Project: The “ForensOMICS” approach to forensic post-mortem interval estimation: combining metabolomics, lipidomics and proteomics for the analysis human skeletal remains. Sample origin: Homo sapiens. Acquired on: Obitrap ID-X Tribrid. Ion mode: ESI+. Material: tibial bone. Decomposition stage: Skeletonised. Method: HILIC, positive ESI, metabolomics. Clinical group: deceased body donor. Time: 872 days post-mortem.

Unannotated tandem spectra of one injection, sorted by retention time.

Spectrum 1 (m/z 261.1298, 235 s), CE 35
90.0609 18
110.9710 22
200.9948 16
242.1634 19
261.1302 100

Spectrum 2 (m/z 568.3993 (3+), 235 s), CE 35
143.4295 9
173.4602 100
177.1115 20
210.1907 9
243.4697 10
318.5671 10
447.0070 12
499.8055 10
551.4492 17
681.7191 12
711.6480 11
871.7411 11
893.9231 11
1183.6172 10

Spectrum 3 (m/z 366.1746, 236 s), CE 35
63.0349 5
75.9339 5
117.0148 5
129.9108 5
366.1744 100

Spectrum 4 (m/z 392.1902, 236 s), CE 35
75.8916 4
84.9857 4
89.0592 6
151.0959 5
251.8235 4
374.1794 5
392.1899 100

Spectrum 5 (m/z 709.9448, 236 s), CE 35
87.0442 24
89.0599 100
102.8871 18
132.0927 15
133.0862 69
177.1119 24
221.1395 16
253.1044 16
347.6862 15
477.4094 16
520.4604 15
664.4618 21
671.4479 15
706.0121 15

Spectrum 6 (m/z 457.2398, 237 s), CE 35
72.9609 80
81.0114 77
105.9503 79
193.9130 100
220.7532 80
332.7312 81
332.8913 91
377.1512 94
453.8081 77

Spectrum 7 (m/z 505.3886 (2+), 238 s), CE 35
133.0853 72
150.1124 11
173.4595 100
177.1112 29
221.1378 14
222.6007 13
309.4967 13
350.6881 13
362.2209 18
392.9399 12
484.9523 14
531.0800 13
547.3313 20
598.8651 14

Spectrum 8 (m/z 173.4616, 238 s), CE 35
50.7496 21
52.6731 20
53.1991 24
53.5541 21
67.2910 21
72.4421 20
75.5978 19
96.9602 19
102.2066 20
113.3010 20
123.9067 23
131.3662 20
173.4655 100

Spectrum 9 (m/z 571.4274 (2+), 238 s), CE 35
133.0852 100
134.0885 19
173.4630 87
177.1113 62
199.1250 26
221.1381 32
221.6387 24
234.2988 21
358.4216 18
368.8683 20
417.2409 20
445.5976 19
565.4756 20
813.5243 19

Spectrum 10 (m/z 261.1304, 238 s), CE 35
61.0224 29
110.0916 28
156.2009 28
209.2630 28
261.1300 100

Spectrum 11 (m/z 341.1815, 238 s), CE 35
125.1319 76
179.0234 75
289.7229 88
324.7989 100

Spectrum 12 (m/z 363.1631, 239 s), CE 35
80.0414 29
105.9473 28
160.0713 33
363.1626 100
